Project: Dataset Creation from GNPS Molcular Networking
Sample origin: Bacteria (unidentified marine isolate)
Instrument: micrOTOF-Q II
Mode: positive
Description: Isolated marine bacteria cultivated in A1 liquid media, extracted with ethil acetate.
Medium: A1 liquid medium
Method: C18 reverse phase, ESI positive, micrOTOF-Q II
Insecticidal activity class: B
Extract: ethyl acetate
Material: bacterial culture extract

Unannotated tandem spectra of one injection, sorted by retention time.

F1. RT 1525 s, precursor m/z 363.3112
119.1089 [65]
185.9614 [47]
259.1143 [42]
275.7965 [18]
276.1381 [40]
277.2122 [40]
281.1702 [89]
285.2322 [42]
290.2007 [15]
302.1868 [64]
318.1437 [91]
324.0650 [67]
337.1427 [25]
344.1278 [93]
344.2625 [22]
345.1464 [67]
346.1627 [42]
346.2635 [65]
348.2320 [51]
360.2803 [38]
361.1279 [100]
361.2716 [87]

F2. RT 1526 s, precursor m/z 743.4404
109.1166 [1]
126.0835 [1]
299.2635 [1]
335.1938 [1]
423.2941 [2]
424.3062 [1]
444.2464 [1]
449.3279 [1]
455.1803 [1]
458.2817 [1]
493.2332 [1]
515.2349 [1]
516.2169 [1]
551.5004 [3]
552.4892 [2]
553.5009 [1]
568.4979 [1]
603.5409 [1]
729.5239 [1]
740.3541 [1]
741.4383 [5]
743.4314 [100]

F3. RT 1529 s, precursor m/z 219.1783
91.0510 [28]
92.0557 [12]
96.0869 [16]
101.0498 [11]
103.0499 [25]
104.0572 [10]
105.0647 [100]
106.0771 [11]
107.0489 [23]
108.0356 [12]
115.0513 [35]
116.0740 [16]
117.0642 [18]
118.0729 [15]
119.0815 [12]
121.1300 [12]
129.0692 [12]
130.0780 [22]
131.0784 [14]
145.1013 [22]
146.0797 [15]
219.1749 [36]

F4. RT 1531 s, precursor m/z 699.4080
270.0201 [1]
271.2211 [1]
284.1028 [1]
285.2732 [1]
299.2588 [2]
300.2547 [1]
303.1009 [1]
309.2666 [1]
339.1052 [1]
352.1491 [1]
359.3407 [1]
381.1216 [1]
381.2903 [1]
423.2988 [6]
424.3051 [2]
484.3459 [1]
509.4453 [1]
515.2343 [1]
639.4259 [1]
684.4755 [1]
697.4102 [4]
699.4031 [100]

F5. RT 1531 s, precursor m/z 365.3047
93.0638 [29]
98.9752 [39]
105.0646 [26]
109.1116 [25]
110.0207 [31]
120.0348 [18]
121.0575 [33]
132.0404 [37]
277.2084 [51]
279.2162 [26]
296.2309 [18]
312.2090 [24]
320.2805 [25]
325.2287 [100]
326.2195 [25]
327.2444 [26]
328.6668 [21]
341.0360 [14]
349.3007 [20]
351.1891 [20]
363.1506 [23]
363.2636 [66]

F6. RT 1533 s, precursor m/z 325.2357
93.0693 [9]
121.0691 [8]
130.0442 [14]
137.1118 [9]
257.0970 [8]
261.2015 [10]
273.0715 [9]
287.2677 [7]
290.1731 [6]
296.1720 [13]
306.2886 [14]
307.3271 [3]
308.1222 [8]
323.6795 [2]
325.2378 [100]

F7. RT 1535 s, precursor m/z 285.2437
95.0787 [14]
106.0812 [12]
111.1145 [13]
126.1004 [9]
156.0728 [13]
270.2364 [14]
285.2431 [100]

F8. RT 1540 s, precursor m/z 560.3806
103.0370 [39]
121.0601 [9]
264.0154 [8]
271.2574 [8]
285.1919 [21]
290.2260 [8]
291.2238 [18]
299.2571 [8]
303.2259 [9]
335.2621 [21]
353.1810 [9]
359.1993 [11]
371.2105 [8]
412.3215 [8]
417.2082 [93]
418.2242 [22]
423.3094 [59]
424.3172 [11]
540.4033 [12]
543.3669 [25]
544.3577 [18]
560.3773 [100]

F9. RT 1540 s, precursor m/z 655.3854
107.0514 [1]
120.0447 [1]
303.1492 [1]
310.2882 [1]
313.2794 [1]
350.2543 [1]
352.1490 [1]
373.2077 [1]
400.2787 [1]
420.0904 [1]
423.2967 [1]
464.2661 [1]
508.0971 [1]
515.2263 [2]
638.4059 [2]
639.4634 [2]
641.4573 [2]
651.6397 [1]
652.2001 [1]
652.3771 [1]
653.3845 [3]
655.3802 [100]

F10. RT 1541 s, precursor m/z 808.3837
281.1001 [22]
282.1022 [10]
291.2413 [11]
341.2576 [12]
345.1491 [26]
353.2093 [15]
359.1745 [19]
367.1332 [43]
368.1405 [12]
423.3137 [30]
431.1843 [14]
441.2631 [13]
453.1695 [32]
467.1899 [21]
517.2098 [18]
539.2184 [22]
553.2236 [17]
557.2283 [10]
578.2413 [10]
625.2470 [11]
793.5224 [100]
794.5346 [49]

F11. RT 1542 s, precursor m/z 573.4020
91.0510 [58]
103.0435 [32]
121.0630 [42]
133.0822 [85]
177.1056 [63]
270.0286 [54]
273.2154 [52]
286.0857 [34]
286.2395 [32]
291.2398 [78]
292.2350 [77]
297.2202 [43]
299.2672 [89]
300.2503 [100]
315.1684 [39]
335.2540 [98]
424.3085 [32]
448.2556 [57]
515.2228 [43]
527.1248 [42]
529.3818 [53]
571.3442 [37]

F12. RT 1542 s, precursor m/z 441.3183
95.0812 [69]
100.0696 [78]
104.0477 [75]
111.0570 [63]
121.0700 [80]
241.2958 [58]
266.0622 [58]
276.1107 [97]
281.1956 [77]
287.0576 [64]
322.1068 [69]
324.0873 [100]
325.2626 [59]
327.2823 [64]
335.1129 [83]
339.1201 [92]
375.2066 [63]
386.2770 [61]
387.3274 [72]
398.0160 [63]
419.2509 [64]
425.2749 [66]

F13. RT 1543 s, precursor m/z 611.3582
120.0471 [1]
121.0884 [1]
299.2574 [1]
300.2513 [1]
311.1034 [1]
327.1042 [1]
359.1199 [1]
413.3459 [1]
415.2531 [2]
431.3438 [4]
432.3477 [2]
441.2040 [1]
515.2199 [1]
527.1730 [1]
551.3552 [2]
567.1347 [1]
594.3806 [1]
595.4415 [2]
599.1305 [1]
608.3634 [1]
609.3488 [4]
611.3527 [100]

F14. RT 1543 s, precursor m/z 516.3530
103.0359 [40]
105.0549 [13]
107.0814 [22]
121.0653 [28]
131.0736 [12]
285.2394 [28]
288.0874 [12]
291.2325 [55]
299.2443 [31]
309.1796 [12]
315.1921 [11]
327.1773 [12]
345.1906 [11]
373.1824 [100]
374.1987 [17]
375.1890 [9]
423.1699 [12]
441.3269 [11]
468.2979 [9]
496.3891 [9]
499.3138 [27]
516.3504 [48]

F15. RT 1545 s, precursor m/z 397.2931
98.0013 [71]
98.0863 [62]
98.9828 [68]
109.1072 [75]
117.0746 [89]
119.0849 [100]
123.0619 [87]
152.0452 [70]
234.7547 [65]
255.0057 [67]
273.2866 [64]
299.1670 [76]
299.2767 [81]
303.2764 [62]
309.2798 [60]
311.1213 [76]
313.0972 [57]
328.2396 [59]
363.2900 [65]
379.2934 [68]
395.1750 [86]
395.3864 [75]

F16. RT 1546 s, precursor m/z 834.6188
121.0375 [17]
299.2542 [16]
317.1649 [15]
379.2632 [19]
391.1193 [12]
423.3005 [53]
424.3157 [26]
437.2822 [13]
439.2997 [17]
441.2142 [14]
443.3082 [15]
466.2790 [15]
487.2677 [22]
515.2267 [23]
590.1369 [15]
619.1107 [14]
704.3300 [24]
756.2899 [15]
801.6444 [12]
817.5930 [17]
818.5743 [32]
834.6115 [100]

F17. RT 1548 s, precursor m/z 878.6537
273.1787 [64]
299.2457 [100]
360.2357 [43]
368.2061 [61]
384.0182 [40]
392.2399 [82]
395.1722 [52]
411.3430 [39]
424.3021 [43]
433.2308 [64]
478.4227 [45]
480.2964 [51]
484.2261 [38]
485.1896 [56]
539.1574 [40]
541.3204 [45]
551.0715 [66]
615.1548 [43]
633.4313 [50]
744.2424 [40]
827.4224 [40]
863.5794 [49]

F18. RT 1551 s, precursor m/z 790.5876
299.1486 [2]
300.2634 [2]
303.1213 [2]
371.2737 [2]
375.2602 [3]
391.1037 [2]
391.2726 [5]
395.2150 [2]
397.2269 [3]
423.3231 [3]
425.2557 [2]
441.1942 [2]
451.2366 [2]
475.2936 [2]
478.3524 [2]
493.2581 [6]
502.0122 [2]
515.2309 [5]
605.5339 [13]
773.5591 [11]
774.5513 [12]
790.5804 [100]

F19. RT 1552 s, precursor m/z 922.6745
289.1758 [38]
299.2621 [54]
327.0883 [46]
397.3951 [36]
424.4233 [43]
433.2108 [38]
495.3719 [42]
515.2276 [100]
521.3864 [36]
531.1893 [41]
539.2460 [42]
575.1758 [43]
586.1169 [39]
600.7402 [41]
642.3021 [36]
655.1418 [57]
665.1176 [40]
690.4915 [40]
728.4115 [39]
730.2134 [40]
751.4268 [44]
790.6109 [47]

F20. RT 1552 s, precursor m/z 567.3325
109.0601 [1]
291.2320 [2]
299.2575 [8]
333.1871 [1]
349.0942 [1]
371.2301 [2]
406.2579 [1]
411.0552 [1]
424.3099 [1]
429.1567 [1]
455.2860 [1]
475.3703 [1]
486.1825 [1]
499.8043 [1]
507.3083 [1]
532.6349 [1]
546.3337 [1]
552.3987 [2]
553.4355 [1]
564.3323 [1]
565.3511 [4]
567.3260 [100]

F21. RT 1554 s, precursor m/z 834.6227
113.0543 [5]
125.1262 [6]
300.2570 [5]
309.1863 [5]
315.2885 [9]
325.3136 [5]
326.1089 [6]
395.1450 [5]
423.3066 [8]
428.0887 [5]
440.0830 [6]
491.1989 [5]
493.2408 [7]
554.4123 [5]
635.1728 [5]
635.3655 [5]
751.5472 [6]
791.5088 [5]
817.6014 [12]
818.5921 [18]
819.5778 [6]
834.6121 [100]

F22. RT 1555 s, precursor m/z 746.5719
95.0809 [17]
111.1127 [6]
285.2412 [9]
298.1890 [6]
299.2458 [12]
309.1978 [14]
315.2933 [9]
319.1695 [7]
335.2640 [6]
353.2127 [6]
356.0645 [6]
399.2585 [10]
547.3187 [9]
548.3195 [6]
603.5269 [9]
685.4765 [7]
727.2886 [6]
729.5289 [100]
729.7612 [7]
730.5370 [60]
731.5817 [7]
744.5635 [12]

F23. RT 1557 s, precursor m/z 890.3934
281.0983 [82]
282.0962 [12]
299.1111 [10]
367.1342 [100]
368.1315 [19]
369.1327 [5]
385.1476 [6]
423.3035 [7]
453.1705 [78]
454.1742 [15]
471.1730 [10]
472.1819 [4]
539.2070 [42]
540.2120 [15]
557.2158 [7]
625.2509 [26]
626.2408 [8]
711.2805 [17]
712.3041 [5]
729.3110 [4]
797.3164 [7]
883.3367 [6]

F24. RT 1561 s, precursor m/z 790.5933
309.1862 [2]
315.2876 [1]
316.2845 [2]
341.3315 [1]
353.2364 [1]
375.2462 [6]
419.2772 [2]
423.3014 [1]
439.3241 [4]
440.3729 [1]
441.2787 [1]
448.3506 [1]
486.0703 [1]
493.2527 [5]
529.3300 [1]
591.3617 [1]
605.5450 [6]
715.4364 [1]
773.5536 [18]
774.5588 [14]
775.5612 [3]
790.5891 [100]

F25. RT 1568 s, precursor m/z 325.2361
91.0614 [2]
95.0450 [10]
103.0526 [3]
118.0780 [1]
121.0616 [7]
121.9330 [1]
148.0802 [1]
291.2642 [2]
296.2369 [2]
299.0605 [1]
302.2134 [1]
305.2422 [1]
323.2068 [5]
325.2329 [100]

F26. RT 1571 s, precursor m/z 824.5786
91.0514 [5]
261.2218 [4]
299.2493 [7]
300.1004 [5]
305.2659 [9]
306.2731 [4]
310.1964 [4]
325.2300 [21]
423.3086 [8]
424.2978 [4]
425.2034 [4]
439.2199 [4]
452.8337 [4]
464.3421 [5]
465.2987 [4]
490.2283 [4]
557.2800 [5]
807.5342 [6]
808.5607 [17]
809.5578 [7]
810.2406 [4]
824.5685 [100]

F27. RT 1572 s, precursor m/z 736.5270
261.2300 [5]
305.0553 [5]
305.2661 [3]
325.2343 [3]
327.2888 [3]
351.1962 [3]
353.2494 [3]
434.2061 [10]
435.1955 [4]
493.2561 [4]
548.3286 [3]
549.4918 [4]
551.5190 [5]
567.4724 [3]
579.3588 [3]
593.5427 [12]
594.5489 [7]
719.4911 [21]
720.4907 [7]
721.5106 [4]
734.5501 [6]
736.5215 [100]

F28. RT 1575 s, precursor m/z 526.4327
111.0476 [3]
112.0702 [5]
285.2396 [10]
309.1889 [4]
315.2948 [8]
316.2928 [3]
325.2368 [5]
327.1992 [57]
328.1979 [4]
329.2058 [7]
373.2784 [6]
460.2421 [3]
462.2276 [4]
475.1185 [3]
481.3742 [3]
493.3050 [3]
507.3904 [3]
509.4034 [100]
510.4098 [34]
524.1981 [5]
524.3372 [14]
526.4340 [12]

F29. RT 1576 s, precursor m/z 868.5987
147.0779 [48]
275.2395 [48]
278.2131 [40]
285.2335 [39]
299.2598 [100]
300.2473 [48]
326.2282 [42]
328.7903 [45]
339.0802 [51]
355.2133 [42]
377.1488 [46]
400.2967 [43]
412.2718 [52]
423.2852 [52]
467.3611 [41]
515.2334 [52]
531.1775 [41]
646.4218 [44]
653.7311 [53]
708.6177 [48]
789.2863 [41]
835.5184 [50]

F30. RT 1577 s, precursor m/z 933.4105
281.0995 [86]
282.1012 [19]
299.1064 [13]
367.1355 [100]
368.1399 [19]
385.1490 [18]
453.1695 [98]
454.1763 [25]
471.1823 [9]
539.2078 [52]
540.2126 [17]
557.2081 [15]
625.2416 [34]
626.2523 [14]
643.2510 [9]
644.2514 [6]
711.2852 [27]
712.2914 [12]
713.2956 [5]
797.3209 [18]
798.3196 [7]
883.3574 [12]
